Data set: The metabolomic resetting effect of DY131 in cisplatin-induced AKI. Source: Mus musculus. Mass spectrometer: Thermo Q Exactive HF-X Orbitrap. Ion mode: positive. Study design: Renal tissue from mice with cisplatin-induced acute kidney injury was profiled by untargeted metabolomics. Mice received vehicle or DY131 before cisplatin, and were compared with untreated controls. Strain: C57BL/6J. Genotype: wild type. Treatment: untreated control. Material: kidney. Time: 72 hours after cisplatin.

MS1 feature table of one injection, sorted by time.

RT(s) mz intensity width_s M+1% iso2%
557 325.2 2.9e4 13 - -
557 177.1 2.6e4 13 - -
557 241.2 9.8e3 10 - -
558 185.1 8.7e4 21 - -
558 209.2 7.8e4 14 23 -
559 151.6 2.9e5 8 - -
559 310.2 7.5e4 8 - -
559 335.1 9.1e3 8 - -
560 152.1 8.9e4 101 - -
560 239.1 6.9e4 75 - -
560 159.1 5.2e4 34 - -
560 426.0 1.5e4 14 - -
561 234.1 2.4e4 9 - -
561 244.2 1.6e4 7 - -
561 218.1 9.6e3 9 - -
561 446.1 7.4e3 9 - -
562 236.1 7.6e4 10 - -
562 210.2 2.0e4 14 - -
563 213.6 1.4e4 6 - -
563 610.2 8.6e3 21 - -
564 106.1 7.7e4 74 - -
564 72.1 1.1e4 26 - -
564 420.3 9.0e3 69 - -
565 284.2 2.0e4 31 - -
565 230.2 1.3e4 33 - -
565 345.1 1.1e4 24 - -
565 290.1 9.7e3 12 - -
565 264.2 7.5e3 10 - -
566 237.2 6.5e4 5 - -
566 254.1 1.8e4 42 - -
566 76.1 8.7e3 13 - -
566 250.2 8.1e3 12 - -
567 508.0 1.1e4 26 - -
568 195.1 2.3e4 9 - -
568 229.1 8.8e3 13 - -
569 159.1 5.2e4 17 - -
569 215.1 1.3e4 7 - -
569 263.0 1.1e4 48 - -
570 408.2 2.2e4 50 - -
570 476.8 1.5e4 10 - -
570 292.2 1.3e4 8 - -
570 376.9 6.6e3 8 - -
571 476.3 3.0e4 7 - -
571 325.2 2.8e4 11 - -
571 177.1 2.4e4 7 - -
571 302.1 9.3e3 27 - -
572 237.2 7.4e4 6 - -
572 75.0 8.7e3 21 - -
572 433.3 8.5e3 12 - -
572 201.1 7.2e3 10 - -
573 225.2 8.3e4 10 - -
573 103.1 1.7e4 12 - -
573 264.2 1.1e4 42 - -
574 206.2 3.4e5 12 - -
574 344.2 2.3e4 87 - -
574 297.1 1.1e4 15 - -
574 216.1 8.1e3 5 - -
575 206.7 7.6e4 11 - -
575 426.0 1.8e4 13 - -
576 310.2 7.6e4 11 24 -
576 257.1 2.5e4 54 - -
576 241.2 1.0e4 8 - -
577 209.2 8.3e4 15 - -
577 375.1 1.8e4 46 - -
577 121.1 1.6e4 39 - -
577 282.2 9.3e3 5 - -
577 276.1 7.6e3 13 - -
577 195.1 2.4e4 13 - -
577 210.2 2.4e4 12 - -
577 92.1 9.9e3 13 - -
577 215.1 6.8e3 9 - -
578 237.2 8.4e4 13 - -
578 166.1 4.0e4 89 - -
578 80.0 3.7e4 31 - -
578 256.3 3.2e4 28 - -
578 177.1 3.1e4 11 - -
578 412.2 1.7e4 6 - -
579 180.1 3.3e4 65 - -
579 430.2 2.4e4 59 - -
579 217.1 2.4e4 44 - -
579 244.2 1.7e4 20 - -
579 292.2 1.5e4 11 - -
579 433.3 1.0e4 18 - -
579 293.2 8.3e3 7 - -
580 200.1 4.7e4 67 - -
580 150.1 1.9e4 67 - -
580 432.2 1.1e4 38 - -
580 345.1 1.1e4 10 - -
581 225.2 8.3e4 17 - -
581 402.1 1.0e4 65 - -
581 229.1 9.0e3 27 - -
582 346.1 1.6e4 68 - -
582 305.1 7.0e3 23 - -
583 235.2 1.3e4 22 - -
583 240.1 1.1e4 19 - -
583 215.1 8.9e3 11 - -
583 276.2 7.0e3 26 - -
584 76.1 8.7e3 25 - -
585 252.2 6.3e4 53 23 -
585 252.7 2.2e4 4 - -
585 282.2 9.5e3 15 - -
586 177.1 3.5e4 12 - -
586 216.1 1.0e4 29 - -
587 242.2 3.1e4 76 - -
587 277.1 1.0e4 41 - -
588 278.1 1.8e4 43 - -
588 360.1 1.4e4 28 - -
588 220.1 9.2e3 35 - -
588 260.2 8.9e3 26 - -
588 501.2 8.9e3 14 - -
589 310.2 7.4e4 11 - -
589 536.2 1.7e4 30 - -
590 106.1 7.7e4 43 - -
590 195.1 3.1e4 19 - -
590 351.2 2.3e4 53 - -
590 297.1 9.7e3 14 - -
590 610.2 8.1e3 12 - -
591 165.1 2.0e5 42 - -
591 279.2 1.1e4 16 - -
591 201.1 7.6e3 23 - -
592 151.1 2.6e4 146 - -
592 349.1 9.0e3 10 - -
592 283.0 6.4e3 6 - -
593 209.2 9.7e4 15 - -
593 74.1 5.9e4 36 - -
593 159.1 4.8e4 32 - -
593 281.0 4.7e4 44 - -
593 261.1 1.4e4 51 - -
593 307.2 1.2e4 33 - -
593 72.1 1.2e4 17 - -
593 279.1 9.3e3 12 - -
594 236.1 7.7e4 25 - -
594 292.2 1.5e4 14 - -
594 235.2 1.1e4 11 - -
594 433.3 9.8e3 12 - -
595 288.3 2.6e5 76 19 4
595 325.2 3.1e4 38 - -
595 91.1 2.3e4 82 - -
595 322.2 1.8e4 27 - -
595 303.1 6.5e3 9 - -
596 237.2 9.7e4 12 - -
596 328.2 7.4e4 70 19 -
596 250.2 1.6e4 16 - -
596 198.1 1.6e4 93 - -
596 244.2 1.3e4 25 - -
596 297.1 1.0e4 16 - -
597 162.1 5.5e4 63 - -
597 238.2 4.1e4 44 - -
597 210.2 3.0e4 18 - -
597 121.1 1.5e4 71 - -
597 218.1 8.7e3 16 - -
598 189.0 2.3e4 45 - -
598 281.2 1.5e4 71 - -
598 684.2 7.3e3 14 - -
599 194.2 1.7e5 87 - -
599 237.2 1.1e5 17 - -
599 212.2 8.4e4 48 - -
599 187.1 3.9e4 22 - -
599 258.1 3.2e4 8 - -
599 211.2 2.3e4 19 - -
599 235.9 2.3e4 17 - -
599 312.2 9.3e3 37 - -
600 225.2 8.2e4 6 - -
600 153.1 6.9e4 5 - -
600 149.1 4.0e4 129 - -
600 233.9 2.5e4 21 - -
600 220.9 2.5e4 57 - -
600 163.1 2.4e4 45 - -
600 235.2 1.2e4 7 - -
600 220.1 1.0e4 7 - -
600 219.1 1.0e4 6 - -
600 192.1 9.3e3 40 - -
602 199.2 3.3e4 45 - -
602 179.1 2.2e4 63 - -
602 233.2 7.2e3 19 - -
602 366.9 6.6e3 14 - -
603 83.1 3.3e5 104 - -
603 184.1 9.0e4 7 - -
603 153.1 7.3e4 52 - -
603 191.2 5.1e4 24 - -
604 134.1 2.3e4 35 - -
604 282.2 1.1e4 16 - -
604 457.2 8.3e3 15 - -
605 181.0 1.4e5 9 - -
605 199.2 3.1e4 7 - -
605 663.4 1.2e4 7 - -
605 256.3 2.4e5 10 18 -
605 212.2 4.7e4 6 - -
605 187.1 3.8e4 5 - -
606 225.2 6.6e4 24 - -
607 359.1 6.9e4 76 - -
607 211.2 1.9e4 9 - -
607 323.2 1.2e4 16 - -
607 282.2 7.0e3 15 - -
607 260.1 6.7e3 8 - -
608 261.1 8.7e3 16 - -
608 305.1 4.6e3 10 - -
609 288.1 3.4e4 53 - -
609 197.2 1.7e4 21 - -
609 315.1 1.3e4 41 - -
609 334.1 8.1e3 37 - -
609 267.2 7.1e3 19 - -
609 432.2 6.1e3 28 - -
610 120.1 1.8e5 55 - -
610 302.1 1.1e4 34 - -
610 240.1 5.5e3 18 - -
610 201.1 4.1e3 6 - -
611 177.1 5.8e4 28 - -
611 212.2 4.7e4 7 - -
611 82.1 7.0e3 23 - -
612 345.1 5.0e3 14 - -
612 229.2 5.0e3 11 - -
613 200.1 2.4e4 34 - -
613 324.1 1.0e4 108 - -
613 611.2 6.4e3 11 - -
615 386.1 3.0e4 47 - -
615 330.1 1.0e4 30 - -
616 199.2 2.8e4 8 - -
616 234.2 6.5e3 7 - -
616 433.3 6.2e3 13 - -
618 212.2 4.0e4 4 - -
619 199.2 2.9e4 5 - -
619 346.9 9.9e3 52 - -
619 392.2 7.7e3 8 - -
619 307.1 7.0e3 10 - -
619 231.0 4.2e3 8 - -
620 253.2 9.9e3 14 - -
620 218.1 4.5e3 6 - -
621 179.1 1.2e4 6 - -
621 375.1 1.1e4 28 - -
621 457.2 7.9e3 10 - -
622 250.2 1.0e4 10 - -
622 244.9 6.7e3 24 - -
624 323.2 9.3e3 6 - -
625 212.2 4.3e4 7 - -
625 199.2 4.2e4 7 - -
625 230.2 7.7e3 7 - -
625 685.2 5.9e3 15 - -
626 140.1 6.7e4 29 - -
626 187.1 4.3e4 20 - -
626 346.1 1.3e4 11 - -
626 145.1 8.2e3 44 - -
626 297.2 5.2e3 9 - -
627 182.1 2.2e4 10 - -
627 420.3 6.6e3 10 - -
627 363.0 5.3e3 9 - -
628 248.1 7.2e3 14 - -
628 229.1 4.9e3 9 - -
629 173.1 1.8e4 14 - -
629 223.1 6.2e3 12 - -
630 792.6 3.4e5 3 49 16
630 782.6 2.0e5 6 46 -
630 758.6 1.6e5 6 53 -
630 496.3 1.3e5 6 32 -
630 760.6 9.3e4 14 - -
630 524.4 9.1e4 6 31 -
630 784.6 7.7e4 6 - -
630 256.3 7.1e4 7 - -
630 810.6 6.8e4 6 - -
630 834.6 5.7e4 6 41 -
630 818.6 5.4e4 14 52 -
630 734.6 5.2e4 5 58 -
630 187.1 3.7e4 5 - -
631 197.1 1.3e4 6 - -
632 159.1 2.0e4 5 - -
632 157.1 1.2e4 13 - -
632 291.1 4.3e3 7 - -
633 250.1 8.0e3 15 - -
633 217.1 6.8e3 33 - -
634 211.2 1.3e4 21 - -
634 76.1 4.0e3 17 - -
635 874.8 4.7e3 5 - -
636 140.1 8.0e4 8 - -
636 212.2 6.0e4 10 - -
636 243.1 2.3e4 29 - -
637 104.1 2.3e5 47 7 -
637 782.6 2.2e5 7 40 -
637 758.6 1.9e5 6 50 -
637 496.3 1.1e5 8 - -
637 256.3 9.9e4 17 - -
637 784.6 9.9e4 8 - -
637 524.4 8.5e4 8 - -
637 810.6 7.5e4 7 - -
637 786.6 5.6e4 14 - -
637 734.6 5.6e4 8 - -
637 834.6 5.4e4 8 - -
637 703.6 4.9e4 14 43 -
637 187.1 4.8e4 8 - -
637 761.6 4.2e4 13 - -
637 820.6 2.0e4 13 - -
637 364.1 1.6e4 19 27 -
637 196.1 1.0e4 100 - -
637 457.2 8.1e3 6 - -
637 223.1 7.7e3 9 - -
637 329.2 6.6e3 8 - -
637 298.2 6.4e3 6 - -
639 900.8 1.1e4 17 75 -
640 212.2 6.2e4 4 - -
640 247.1 2.7e4 24 - -
640 907.8 6.7e3 20 - -
641 923.7 8.0e3 20 - -
641 219.0 3.2e3 9 - -
642 108.1 3.2e4 5 - -
642 265.1 2.2e4 26 - -
642 433.3 6.4e3 6 - -
643 199.2 3.6e4 17 - -
644 903.8 1.6e4 35 - -
644 344.1 8.2e3 20 - -
644 908.8 7.0e3 10 - -
645 113.1 3.6e4 5 - -
645 253.2 6.1e3 11 - -
645 758.2 5.3e3 7 - -
646 223.1 5.6e3 6 - -
647 806.6 9.5e4 10 - -
647 792.6 7.7e4 10 - -
647 782.6 4.9e4 4 44 -
647 124.1 4.2e4 10 - -
647 902.8 2.6e4 28 - -
647 808.6 2.5e4 9 - -
647 759.6 2.1e4 7 - -
647 760.6 2.0e4 5 - -
647 734.6 1.9e4 9 - -
647 810.6 1.8e4 4 66 -
647 834.6 1.4e4 4 - -
647 524.4 1.4e4 9 - -
647 235.2 6.0e3 25 - -
648 140.1 1.0e5 9 - -
648 194.2 9.1e4 38 - -
648 703.6 1.1e4 7 - -
648 876.8 8.6e3 19 63 -
648 269.1 7.3e3 10 - -
648 685.2 6.4e3 10 - -
649 142.1 2.4e4 6 - -
649 334.1 6.7e3 7 - -
650 247.1 2.8e4 10 - -
651 212.2 8.4e4 11 - -
652 113.1 3.8e4 5 - -
652 432.2 5.4e3 14 - -
653 233.0 4.6e3 8 - -
654 161.1 9.5e3 44 - -
654 298.3 4.7e3 9 - -
655 203.0 7.3e3 46 - -
656 142.1 4.5e4 6 - -
656 105.1 1.4e4 6 - -
657 187.1 5.1e4 21 - -
657 250.2 6.9e3 14 - -
657 72.1 6.8e3 16 - -
658 136.9 1.6e4 21 - -
658 197.1 1.1e4 32 - -
658 420.3 6.0e3 24 - -
658 363.0 5.6e3 24 - -
658 307.1 5.1e3 26 - -
658 219.0 4.9e3 6 - -
659 108.0 4.2e4 52 - -
659 224.2 1.9e4 8 - -
660 408.2 1.2e4 9 - -
661 268.1 5.8e4 51 - -
661 241.1 1.0e4 19 - -
661 298.1 7.3e3 28 - -
661 330.1 6.5e3 8 - -
662 104.1 2.7e5 23 - -
662 247.1 2.7e4 11 - -
662 160.9 2.0e4 23 - -
662 251.0 1.7e4 35 - -
662 223.1 8.9e3 29 - -
662 291.1 7.7e3 15 - -
663 386.1 1.2e4 32 - -
663 904.8 8.1e3 30 - -
663 612.2 5.7e3 13 - -
664 194.2 1.2e5 15 - -
664 346.1 2.8e4 12 - -
664 198.1 1.5e4 26 - -
664 338.1 1.0e4 18 - -
664 685.2 1.0e4 8 - -
664 433.3 6.8e3 6 - -
664 323.2 6.6e3 32 - -
665 208.2 2.0e5 13 - -
665 113.1 6.3e4 14 - -
665 85.1 2.2e4 4 - -
665 220.1 9.0e3 39 - -
665 234.0 8.6e3 23 - -
665 284.1 5.8e3 29 - -
666 258.1 2.3e4 25 - -
666 231.0 1.2e4 37 - -
666 241.1 1.2e4 9 - -
666 368.2 1.1e4 18 - -
666 834.6 6.2e3 8 - -
666 282.2 6.0e3 11 - -
666 223.0 5.6e3 18 - -
667 236.1 2.9e4 16 - -
667 269.1 1.3e4 49 - -
667 176.1 8.0e3 69 - -
667 235.2 7.9e3 8 - -
668 141.1 3.8e4 41 - -
668 289.3 3.4e4 11 - -
668 180.1 2.2e4 58 - -
668 784.6 7.5e3 12 - -
668 304.1 7.0e3 35 - -
668 226.2 1.4e5 6 - -
668 761.6 6.3e3 9 - -
